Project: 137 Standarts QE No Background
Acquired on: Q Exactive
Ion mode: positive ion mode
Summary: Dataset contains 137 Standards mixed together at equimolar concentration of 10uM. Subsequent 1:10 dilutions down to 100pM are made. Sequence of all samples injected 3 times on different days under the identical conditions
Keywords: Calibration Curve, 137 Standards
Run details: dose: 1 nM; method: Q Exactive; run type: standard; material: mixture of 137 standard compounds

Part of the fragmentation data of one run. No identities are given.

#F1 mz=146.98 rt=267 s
84.9604(11)
91.0549(4)
105.9541(9)
119.0858(7)
123.9647(100)
124.0155(7)
146.9802(2)

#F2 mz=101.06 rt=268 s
83.0499(100)
84.0892(5)
89.0030(3)
101.0603(55)

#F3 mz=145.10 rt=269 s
75.0268(9)
77.0060(8)
79.0217(21)
84.9603(3)
93.0372(10)
95.0164(6)
103.9560(11)
121.9665(100)
122.0195(22)

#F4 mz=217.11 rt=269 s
84.9603(8)
101.0599(5)
111.0443(45)
129.0548(9)
129.0702(10)
155.0702(77)
173.0810(100)
183.9394(5)
199.0980(7)
217.1066(72)

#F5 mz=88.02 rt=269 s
79.0184(21)
85.0077(31)
86.0031(20)
86.0072(100)
88.0221(69)

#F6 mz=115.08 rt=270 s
79.0547(11)
90.9487(4)
92.0003(5)
97.0654(100)

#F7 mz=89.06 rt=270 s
77.9995(24)
86.0073(3)
87.0047(100)

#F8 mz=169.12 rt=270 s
81.0706(29)
83.0864(2)
85.0655(2)
93.0705(11)
95.0494(2)
95.0861(19)
105.0703(4)
107.0859(100)
109.0656(4)
109.1014(18)
111.0805(2)
123.0802(3)
123.1172(28)
127.0390(2)
133.1013(10)
149.9550(2)
151.1118(47)
153.9779(3)
169.1224(13)

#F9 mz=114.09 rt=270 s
79.0549(5)
90.9483(41)
91.0018(3)
91.0577(4)
96.0812(2)
108.9585(3)
114.0917(100)

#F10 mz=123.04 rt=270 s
79.0186(96)
79.0549(100)
81.0705(100)
81.9458(4)
84.9602(4)
88.0235(25)
90.9483(14)
95.0498(23)
95.0861(14)
100.0249(8)
105.0340(24)
113.9642(6)
116.9665(4)
117.9667(6)

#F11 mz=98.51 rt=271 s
77.9994(15)
81.0706(14)
87.0047(100)
90.9482(8)
96.0101(6)

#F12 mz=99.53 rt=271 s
76.9990(9)
79.0184(7)
79.0550(23)
81.0706(100)
83.0862(30)
86.0044(25)
87.0048(7)
88.0048(99)
95.0096(5)
97.0101(38)

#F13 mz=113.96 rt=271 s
79.0549(12)
90.9483(100)
91.0015(2)
91.0579(13)
96.0810(14)
97.0651(2)
108.9589(3)

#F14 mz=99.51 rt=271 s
76.9992(9)
79.0187(11)
79.0549(22)
81.0705(100)
82.0741(3)
83.0863(31)
86.0041(30)
87.0048(4)
88.0049(90)
97.0102(35)

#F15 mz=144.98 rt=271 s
75.0268(8)
77.0059(5)
79.0217(16)
84.9604(3)
93.0371(8)
95.0164(7)
103.9560(11)
121.9664(100)
122.0196(17)
144.9824(3)

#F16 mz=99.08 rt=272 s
77.9996(10)
79.0549(19)
80.9458(6)
81.0706(100)
87.0047(40)
88.0048(32)
97.0100(14)
99.0810(32)

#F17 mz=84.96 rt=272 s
84.9604(100)
85.0292(17)
85.0514(2)
85.0654(12)

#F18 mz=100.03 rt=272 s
76.9991(25)
79.0185(6)
82.0737(12)
83.0862(100)
86.0043(60)
88.0050(56)
89.0027(38)
95.0095(15)
97.0101(14)
98.0082(5)

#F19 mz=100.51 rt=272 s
76.9991(19)
82.0740(10)
83.0499(100)
83.0862(66)
86.0042(32)
89.0027(61)
95.0096(7)
97.9895(5)
98.0079(29)

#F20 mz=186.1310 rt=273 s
75.0268(32)
77.0061(9)
79.0217(21)
89.0424(4)
93.0372(24)
95.0165(9)
107.0528(9)
117.0734(2)
121.0683(4)
127.0941(16)
145.1045(33)
163.1151(100)
181.1259(4)

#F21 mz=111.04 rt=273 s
79.0186(11)
81.9173(4)
83.0498(17)
87.0048(10)
88.0049(100)
91.0549(10)
93.0706(45)
97.0102(31)

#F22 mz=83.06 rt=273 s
80.0351(33)
83.0610(100)

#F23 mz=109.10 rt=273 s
79.0549(9)
81.0342(25)
81.0707(32)
86.0069(24)
109.1016(100)

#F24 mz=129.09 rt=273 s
83.0497(6)
83.0862(100)
84.0900(6)
85.0658(4)
88.9690(16)
93.0704(10)
101.0603(8)
111.0809(64)
111.1175(6)
129.0913(44)

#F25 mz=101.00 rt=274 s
83.0498(100)
84.0898(2)
89.0025(4)
98.0075(2)

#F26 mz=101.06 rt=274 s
83.0498(100)
84.0897(3)
89.0027(14)
90.0012(2)
101.0603(48)

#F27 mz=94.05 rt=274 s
80.0350(100)
80.9457(24)
82.0144(80)
90.8803(13)
91.0018(17)
92.0002(51)

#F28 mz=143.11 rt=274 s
79.0186(54)
81.0707(12)
83.0863(64)
84.9606(7)
85.0656(15)
88.0235(8)
97.0655(34)
97.1018(100)
101.0714(27)
101.9502(54)
106.9833(6)
107.0860(12)
114.9667(10)
119.9606(34)
120.0241(7)
125.0604(12)
125.0964(58)
143.1065(46)

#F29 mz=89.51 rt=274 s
75.4968(8)
77.9994(26)
87.0047(100)
87.5060(2)

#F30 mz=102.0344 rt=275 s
79.0185(100)
84.0532(3)
88.0238(27)

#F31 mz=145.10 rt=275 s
75.0267(12)
77.0062(7)
79.0217(21)
81.0011(2)
84.9603(3)
93.0373(9)
95.0166(7)
103.9562(12)
121.9665(100)
122.0196(16)

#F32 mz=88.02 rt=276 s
76.9987(24)
85.0072(14)
86.0070(100)
88.0222(61)

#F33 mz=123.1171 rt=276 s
79.0187(26)
79.0549(100)
81.0706(74)
81.9456(7)
82.0146(4)
88.0240(6)
90.9482(8)
95.0495(24)
95.0863(22)
99.9484(7)
100.0248(8)
105.0340(16)
117.0057(3)
117.9660(7)
123.1173(49)

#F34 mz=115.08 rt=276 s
79.0551(5)
90.9484(3)
91.9484(4)
92.0002(11)
97.0289(3)
97.0654(100)
97.1017(3)

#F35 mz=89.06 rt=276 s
77.9995(30)
86.0076(3)
87.0047(100)

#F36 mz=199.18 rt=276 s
83.0863(8)
97.0659(6)
100.0762(77)
109.1021(7)
111.1172(67)
135.1172(6)
199.1815(100)

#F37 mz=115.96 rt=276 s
75.0268(82)
88.0765(10)
92.9489(10)
93.0373(100)
98.0687(12)
101.0650(6)

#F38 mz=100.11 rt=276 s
76.9990(37)
82.0738(9)
83.0862(100)
86.0042(72)
88.0049(15)
89.0024(36)
95.0092(4)
97.0100(15)
98.0079(6)
100.1126(36)

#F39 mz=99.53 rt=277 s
76.9988(10)
79.0185(11)
79.0547(22)
81.0705(100)
82.0737(4)
83.0810(2)
83.0862(17)
86.0041(21)
88.0049(82)
95.0093(3)
97.0102(21)

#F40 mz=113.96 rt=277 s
79.0549(13)
86.0609(3)
90.9483(100)
91.0018(8)
91.0580(12)
96.0815(10)
96.0897(2)
108.9587(9)

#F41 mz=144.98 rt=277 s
75.0267(8)
77.0060(7)
79.0217(20)
84.9603(3)
93.0371(7)
95.0165(7)
103.9561(11)
121.9665(100)
122.0195(14)
131.9619(2)
144.9820(3)

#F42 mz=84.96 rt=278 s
81.7322(1)
84.9604(100)

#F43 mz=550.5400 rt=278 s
80.0552(27)
87.0446(26)
89.0604(100)
102.0679(35)
124.0805(8)
133.0863(47)
426.1762(6)

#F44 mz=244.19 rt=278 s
81.0703(8)
83.0862(7)
93.0705(4)
95.0861(7)
97.1017(5)
107.0860(4)
121.1016(2)
163.1482(23)
173.1325(6)
180.1747(33)
181.1588(13)
190.1598(2)
198.1851(11)
208.1691(8)
226.1802(100)
227.1648(2)

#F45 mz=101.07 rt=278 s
83.0498(100)
84.0893(3)
89.0026(11)
98.0075(3)
101.0717(8)

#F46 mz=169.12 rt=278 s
79.0548(3)
81.0707(16)
91.0545(3)
93.0705(13)
95.0861(15)
107.0859(100)
109.0655(3)
109.1018(20)
111.0811(3)
123.1171(32)
126.8367(2)
133.1012(12)
151.0752(3)
151.1120(44)
169.1220(6)

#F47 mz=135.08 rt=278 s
79.0550(32)
89.0602(7)
91.0549(8)
93.0705(23)
95.0497(23)
107.0497(61)
107.0859(100)
117.0705(4)
135.0807(62)

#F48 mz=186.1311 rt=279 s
75.0268(36)
77.0061(10)
79.0217(20)
83.0863(3)
89.0424(5)
93.0372(22)
95.0165(8)
107.0527(10)
121.0681(4)
127.0941(20)
135.0839(2)
145.1044(34)
163.1150(100)
181.1258(3)

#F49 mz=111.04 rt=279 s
78.9995(5)
79.0186(6)
81.0707(4)
83.0498(19)
83.0862(4)
87.0048(8)
88.0048(100)
91.0547(19)
93.0704(41)
97.0100(31)

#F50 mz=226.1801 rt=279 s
81.0705(29)
83.0862(25)
93.0705(8)
95.0862(27)
97.0654(5)
97.1018(20)
100.0764(10)
107.0860(17)
109.1017(7)
110.0968(9)
111.0807(9)
114.0918(9)
121.1015(15)
135.1171(8)
138.1280(8)
163.1482(56)
173.1325(11)
180.1749(100)
181.1586(21)
198.1850(16)
208.1704(10)
226.1804(85)

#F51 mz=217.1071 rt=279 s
83.0497(5)
84.9605(7)
89.0603(7)
101.0603(10)
111.0446(50)
129.0550(9)
129.0702(6)
155.0704(90)
173.0811(100)
175.9187(5)
193.9484(5)
199.0970(7)
217.1058(99)

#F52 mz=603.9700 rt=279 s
80.0551(35)
87.0447(20)
89.0603(100)
90.0635(5)
102.0682(27)
113.0605(3)
124.0813(12)
133.0862(39)
177.1125(7)
251.1310(3)
346.7158(3)

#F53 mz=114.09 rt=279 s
79.0550(5)
84.9605(1)
90.9483(44)
91.0578(6)
96.0813(3)
108.9586(1)
114.0917(100)

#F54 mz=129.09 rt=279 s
83.0497(9)
83.0862(100)
87.0812(7)
93.0704(7)
101.0607(7)
111.0445(7)
111.0809(70)
117.9929(6)
129.0913(43)

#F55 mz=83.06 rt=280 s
80.0350(31)
83.0609(100)

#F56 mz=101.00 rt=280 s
83.0498(100)
83.0862(2)
84.0896(3)
89.0024(11)
98.0078(3)

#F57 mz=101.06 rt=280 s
78.0377(2)
82.0117(3)
83.0498(100)
83.0862(4)
89.0027(11)
98.0087(2)
101.0603(57)

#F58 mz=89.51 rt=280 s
77.9995(25)
87.0047(100)

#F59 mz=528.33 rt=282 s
80.0553(20)
87.0447(31)
89.0603(100)
92.0906(4)
102.0681(9)
120.1003(4)
124.0808(5)
133.0859(46)
148.9687(4)
177.1112(5)
433.8423(4)

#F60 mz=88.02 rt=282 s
76.9987(20)
79.0183(13)
85.0074(20)
86.0076(100)
88.0222(58)

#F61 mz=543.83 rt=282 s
80.0550(25)
87.0448(22)
89.0603(100)
90.0639(4)
102.0683(22)
133.0861(53)
144.0776(7)
177.1132(16)

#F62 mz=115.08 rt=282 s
79.0552(4)
87.0448(4)
87.9301(3)
97.0290(5)
97.0654(100)

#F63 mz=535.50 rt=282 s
80.0552(25)
87.0447(19)
89.0602(100)
93.9491(4)
102.0681(24)
124.0806(9)
131.0706(5)
133.0863(45)
146.0932(5)
153.0896(4)
168.1075(4)
174.0729(6)
177.1127(7)
190.1188(5)
352.3683(5)
